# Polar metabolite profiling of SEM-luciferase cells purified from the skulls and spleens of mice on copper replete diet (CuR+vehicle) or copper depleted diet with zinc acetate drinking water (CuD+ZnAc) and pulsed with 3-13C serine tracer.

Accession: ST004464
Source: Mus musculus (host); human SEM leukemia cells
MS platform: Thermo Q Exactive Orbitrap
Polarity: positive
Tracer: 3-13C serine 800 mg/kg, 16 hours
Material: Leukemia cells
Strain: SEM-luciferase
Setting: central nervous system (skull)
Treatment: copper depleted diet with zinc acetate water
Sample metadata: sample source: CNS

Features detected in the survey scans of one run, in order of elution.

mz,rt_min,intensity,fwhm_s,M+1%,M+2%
618.666,10.85,2.1e5,28,-,-
185.989,10.85,1.4e5,46,-,-
906.070,10.85,1.4e5,7,-,-
324.203,10.85,1.3e5,59,-,-
234.072,10.85,1.2e5,38,-,-
427.070,10.87,1.5e6,14,14,11
823.564,10.87,6.5e5,28,-,-
360.097,10.87,5.2e5,14,-,-
988.491,10.87,4.5e5,15,-,-
431.077,10.87,2.9e5,13,-,-
766.514,10.87,2.6e5,17,-,-
205.033,10.87,1.8e5,35,-,-
472.310,10.87,1.2e5,60,-,-
744.049,10.89,1.2e6,15,31,-
618.416,10.89,7.6e5,27,-,-
307.054,10.89,3.1e5,16,-,-
320.095,10.89,2.6e5,13,-,-
252.987,10.89,1.7e5,28,-,-
512.164,10.89,1.6e5,16,-,-
155.106,10.89,1.6e5,53,-,-
187.180,10.89,1.5e5,202,-,-
449.051,10.89,1.3e5,12,-,-
830.477,10.89,1.3e5,8,-,-
110.071,10.89,1.3e5,49,-,-
618.790,10.91,1.6e5,8,-,-
549.476,10.91,1.4e5,12,-,-
175.147,10.91,1.2e5,53,-,-
830.312,10.93,2.5e5,6,-,-
290.231,10.93,1.3e5,13,-,-
254.102,10.93,1.2e5,15,-,-
333.044,10.95,3.7e5,15,-,-
309.029,10.95,3.2e5,62,-,-
142.947,10.95,1.8e5,36,-,-
905.799,10.95,1.7e5,13,-,-
351.052,10.95,1.7e5,9,-,-
189.195,10.95,1.3e5,42,-,-
618.291,10.97,1.3e6,27,-,-
706.336,10.97,1.3e6,29,-,-
705.906,10.97,1.2e6,28,-,-
706.479,10.97,9.1e5,29,-,-
350.139,10.97,4.3e5,15,-,-
987.890,10.97,4.2e5,15,-,-
315.068,10.97,3.0e5,37,-,-
988.693,10.97,2.9e5,7,-,-
184.066,10.97,2.4e5,20,-,-
273.246,10.97,1.9e5,127,-,-
948.436,10.97,1.8e5,16,82,-
157.079,10.97,1.5e5,51,-,-
172.060,10.97,1.3e5,14,-,-
706.050,10.99,1.6e6,30,-,-
112.050,10.99,8.4e5,7,-,-
484.247,10.99,7.4e5,17,24,-
617.664,10.99,6.8e5,28,-,-
705.763,10.99,6.3e5,17,54,-
269.099,10.99,5.3e5,214,-,-
706.622,10.99,5.2e5,23,-,-
988.091,10.99,5.1e5,27,-,-
823.397,10.99,4.9e5,25,124,-
988.291,10.99,4.5e5,23,-,-
766.670,10.99,4.2e5,14,-,-
208.980,10.99,4.0e5,14,-,-
428.359,10.99,3.8e5,134,27,-
431.359,10.99,3.6e5,80,-,-
708.481,10.99,2.6e5,44,-,-
906.071,10.99,2.1e5,19,-,-
247.160,10.99,1.4e5,47,-,-
230.960,10.99,1.4e5,14,-,-
391.163,10.99,1.3e5,15,-,-
382.111,10.99,1.2e5,29,-,-
186.999,11.01,1.4e6,16,-,-
290.136,11.01,8.8e5,13,-,-
262.132,11.01,6.3e5,13,-,-
327.066,11.01,5.7e5,12,-,-
140.994,11.01,5.5e5,15,-,-
823.899,11.01,5.0e5,25,-,-
823.230,11.01,2.4e5,17,-,-
363.134,11.01,2.0e5,16,-,-
905.887,11.01,1.6e5,12,-,-
343.038,11.01,1.3e5,8,-,-
195.076,11.01,1.3e5,31,-,-
304.013,11.01,1.2e5,12,-,-
263.080,11.03,3.5e5,14,-,-
620.039,11.03,2.1e5,21,-,-
987.689,11.03,2.0e5,32,-,-
620.164,11.03,1.6e5,10,-,-
766.975,11.04,2.7e5,8,-,-
444.283,11.04,1.6e5,98,-,-
767.053,11.04,1.5e5,14,-,-
167.081,11.04,1.2e5,45,-,-
284.043,11.06,9.4e5,15,-,-
545.011,11.06,5.2e5,15,-,-
712.117,11.06,3.4e5,14,-,-
807.013,11.06,2.2e5,8,-,-
905.981,11.06,1.9e5,20,-,-
706.908,11.06,1.7e5,23,-,-
824.232,11.06,1.7e5,30,-,-
142.122,11.06,1.2e5,40,-,-
382.011,11.08,4.4e5,13,-,-
447.964,11.08,2.4e5,14,-,-
948.686,11.08,2.3e5,15,-,-
462.168,11.08,1.9e5,10,-,-
988.893,11.08,1.7e5,28,-,-
441.956,11.08,1.6e5,10,-,-
266.035,11.08,1.6e5,10,-,-
566.993,11.08,1.5e5,14,-,-
484.100,11.08,1.5e5,12,-,-
589.983,11.08,1.3e5,8,-,-
112.050,11.10,1.0e6,14,-,-
711.903,11.10,3.4e5,12,-,-
286.239,11.12,4.9e5,292,-,-
261.029,11.12,3.3e5,13,-,-
830.894,11.12,1.5e5,12,-,-
292.104,11.12,1.3e5,6,-,-
249.066,11.14,3.6e5,13,-,-
192.049,11.14,2.9e5,13,-,-
306.082,11.14,2.5e5,12,-,-
708.621,11.14,1.9e5,17,-,-
151.096,11.14,1.5e5,57,-,-
170.080,11.14,1.2e5,28,-,-
619.788,11.16,2.3e5,10,44,-
708.334,11.16,2.1e5,34,-,-
291.073,11.22,4.0e5,12,-,-
313.052,11.22,1.8e5,12,-,-
344.092,11.24,3.3e5,16,-,-
645.097,11.24,2.6e5,17,-,-
830.310,11.26,1.6e5,10,123,-
210.074,11.26,1.2e5,6,-,-
711.832,11.30,2.3e5,25,-,-
768.048,11.31,3.0e5,15,-,-
467.968,11.33,6.1e5,14,-,-
621.912,11.33,5.8e5,8,-,-
829.060,11.33,2.4e5,55,-,-
766.514,11.33,1.9e5,9,-,-
994.084,11.35,4.3e5,35,-,-
830.477,11.35,2.6e5,20,-,-
905.799,11.35,1.7e5,16,-,-
366.048,11.35,1.4e5,10,-,-
203.138,11.37,2.6e5,23,-,-
620.039,11.37,2.2e5,8,-,-
130.086,11.37,1.5e5,28,-,-
827.891,11.39,1.6e6,55,-,-
766.745,11.39,4.6e5,30,-,-
710.760,11.39,4.5e5,32,-,-
176.147,11.39,3.1e5,20,-,-
117.113,11.39,2.8e5,16,-,-
340.012,11.39,1.6e5,34,-,-
830.895,11.39,1.4e5,8,-,-
78.897,11.39,1.2e5,28,-,-
993.684,11.41,7.5e5,58,-,-
221.146,11.41,4.8e5,16,-,-
207.107,11.41,2.0e5,14,-,-
123.040,11.41,1.5e5,17,-,-
710.474,11.43,1.5e6,35,-,-
993.483,11.43,9.7e5,50,21,-
993.082,11.43,3.2e5,22,-,-
203.158,11.43,2.1e5,10,-,-
831.891,11.43,1.4e5,8,-,-
320.095,11.45,3.0e5,15,-,-
158.128,11.45,2.5e5,21,-,-
612.037,11.45,2.0e5,14,-,-
263.047,11.45,1.2e5,24,-,-
766.901,11.47,3.8e5,12,-,-
766.590,11.47,3.1e5,38,-,-
621.159,11.49,1.6e6,29,64,-
307.071,11.49,1.4e6,10,24,-
709.615,11.49,1.1e6,36,64,-
635.107,11.49,9.0e5,12,28,-
277.093,11.49,8.1e5,12,-,-
993.884,11.49,6.5e5,35,-,-
410.051,11.49,5.0e5,17,-,-
204.145,11.49,4.9e5,18,-,-
830.559,11.49,3.8e5,9,33,-
766.822,11.49,3.4e5,22,-,-
184.065,11.49,2.5e5,12,-,-
168.989,11.49,1.7e5,10,-,-
619.132,11.49,1.5e5,9,-,-
622.284,11.49,1.3e5,9,-,-
433.014,11.49,1.2e5,7,-,-
428.059,11.51,9.7e5,18,15,-
427.062,11.51,2.7e5,13,-,-
259.085,11.51,2.4e5,10,-,-
844.722,11.51,2.1e5,16,-,-
707.756,11.51,1.9e5,10,-,-
142.938,11.51,1.8e5,14,-,-
669.044,11.51,1.7e5,12,-,-
449.311,11.51,1.5e5,69,-,-
766.513,11.51,1.3e5,7,-,-
322.063,11.53,1.5e6,13,14,-
264.046,11.53,4.5e5,22,-,-
733.075,11.53,2.2e5,7,-,-
232.077,11.53,1.4e5,16,-,-
827.724,11.55,6.8e5,54,-,-
711.093,11.55,6.2e5,10,23,-
306.081,11.55,1.7e5,12,-,-
409.055,11.55,1.3e5,14,-,-
621.035,11.56,7.5e5,18,28,-
993.283,11.56,7.1e5,50,-,-
248.070,11.56,5.8e5,13,-,-
319.063,11.56,2.6e5,13,-,-
723.753,11.56,2.5e5,10,-,-
